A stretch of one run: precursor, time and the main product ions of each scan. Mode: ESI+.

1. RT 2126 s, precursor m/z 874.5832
m/z	594.279	534.259	593.275	595.282	533.256	535.262	592.270	596.286
RelativeIntensity	100	64	57	42	32	26	8	5

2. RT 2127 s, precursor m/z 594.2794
m/z	534.258	535.261	533.255	562.252
RelativeIntensity	100	76	36	4

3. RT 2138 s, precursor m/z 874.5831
m/z	594.279	595.282	534.259	535.262	593.275	533.256	596.286	536.264	592.271
RelativeIntensity	100	93	63	54	35	23	12	7	5

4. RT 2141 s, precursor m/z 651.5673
m/z	377.317	395.328	378.320	359.306	351.302	396.331	284.066	331.312	369.311	389.785
RelativeIntensity	100	39	18	17	11	6	5	5	5	4

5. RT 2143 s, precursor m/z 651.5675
m/z	377.317	395.328	359.306	378.320	351.301	284.066	396.331	331.311	389.777	369.312
RelativeIntensity	100	32	16	16	8	6	6	5	5	4

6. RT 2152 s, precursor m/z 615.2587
m/z	539.242	284.066	570.261	389.777	207.783	472.659	448.683	600.113	418.681	257.299	363.259	272.052	171.215	376.937
RelativeIntensity	100	23	16	14	9	8	8	7	7	7	7	7	6	6

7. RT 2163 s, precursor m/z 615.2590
m/z	539.242	284.067	389.760	448.712	570.263	329.665	207.776	443.223	382.270	537.740	578.999	165.095	373.430	499.194
RelativeIntensity	100	24	16	13	12	12	10	8	7	7	7	6	6	6

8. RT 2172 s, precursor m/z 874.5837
m/z	594.280	595.283	534.259	535.262	593.276	533.256	596.286	536.265
RelativeIntensity	100	94	60	55	34	21	17	8

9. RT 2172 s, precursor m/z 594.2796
m/z	534.259	535.262	533.256
RelativeIntensity	100	88	34

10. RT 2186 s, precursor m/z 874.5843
m/z	595.283	594.280	534.259	535.262	593.276	533.256	596.286	536.265	592.271
RelativeIntensity	100	100	63	59	37	21	20	11	4

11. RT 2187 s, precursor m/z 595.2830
m/z	534.259	535.262	536.264	533.257	562.252
RelativeIntensity	100	95	16	10	4

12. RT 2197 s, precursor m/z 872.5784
m/z	593.277	533.256	594.280	534.259	592.270
RelativeIntensity	100	69	30	22	20

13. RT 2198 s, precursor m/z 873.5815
m/z	593.277	533.256	594.281	534.260	592.271	595.283
RelativeIntensity	100	71	35	25	18	5

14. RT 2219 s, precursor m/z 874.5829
m/z	594.280	595.283	534.259	535.262	593.276	533.256	596.286	536.265
RelativeIntensity	100	99	63	59	32	21	19	10

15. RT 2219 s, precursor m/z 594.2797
m/z	534.259	535.262	533.256	462.237	461.230	493.255	460.223
RelativeIntensity	100	89	31	6	5	4	4

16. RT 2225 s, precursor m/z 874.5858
m/z	595.283	594.280	534.259	535.262	593.276	596.286	533.256	536.265	592.270
RelativeIntensity	100	88	54	54	29	22	18	12	4

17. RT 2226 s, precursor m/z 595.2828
m/z	535.262	534.259	536.265	533.256	462.237
RelativeIntensity	100	98	15	12	5

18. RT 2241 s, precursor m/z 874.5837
m/z	595.283	594.280	534.259	535.262	593.276	596.286	533.256	536.265
RelativeIntensity	100	98	62	58	34	21	21	10

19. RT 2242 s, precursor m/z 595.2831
m/z	534.259	535.262	536.265	533.257
RelativeIntensity	100	92	14	12

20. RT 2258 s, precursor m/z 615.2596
m/z	539.242	284.067	570.262	389.812	586.052	538.235	601.160	472.689	335.079	448.655	207.757	228.747	297.947	335.298
RelativeIntensity	100	23	17	13	9	9	8	7	7	7	7	6	6	5

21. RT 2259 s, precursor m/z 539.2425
m/z	510.204	524.219	511.208	284.067	525.220	389.770
RelativeIntensity	100	26	25	7	6	5

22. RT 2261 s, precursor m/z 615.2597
m/z	539.243	570.261	284.067	389.752	207.772	538.235	472.652	448.657	257.245	484.179	158.996	462.540	161.043	308.119
RelativeIntensity	100	21	17	15	9	9	8	7	6	5	5	5	5	5

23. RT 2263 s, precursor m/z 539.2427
m/z	510.204	511.208	524.220	525.222	284.067
RelativeIntensity	100	27	23	6	6

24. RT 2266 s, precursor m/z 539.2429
m/z	510.204	511.207	524.219	284.067	389.777	525.224	523.212
RelativeIntensity	100	26	22	7	6	6	4

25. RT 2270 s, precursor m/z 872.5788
m/z	593.277	533.256	594.280	534.259	592.270
RelativeIntensity	100	69	31	22	20

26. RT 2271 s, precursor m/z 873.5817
m/z	593.277	533.256	594.280	534.259	592.270	595.284	535.262
RelativeIntensity	100	66	41	28	19	7	4

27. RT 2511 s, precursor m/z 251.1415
m/z	204.104	148.077	203.108	147.081	104.071	207.763	89.961	124.106	112.039	215.120	172.107	61.022	248.118	108.885
RelativeIntensity	100	55	18	12	11	11	10	8	7	7	7	7	7	7

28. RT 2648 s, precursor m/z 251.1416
m/z	204.104	148.078	203.107	147.081	207.761	224.093	89.956	71.016	147.901	98.984	210.064	137.087	235.847	185.161
RelativeIntensity	100	54	17	15	15	11	10	8	8	8	7	7	7	7

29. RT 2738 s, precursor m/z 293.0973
m/z	160.061	132.066	247.093	284.066
RelativeIntensity	100	28	11	11

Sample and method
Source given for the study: Actinobacteria
Project: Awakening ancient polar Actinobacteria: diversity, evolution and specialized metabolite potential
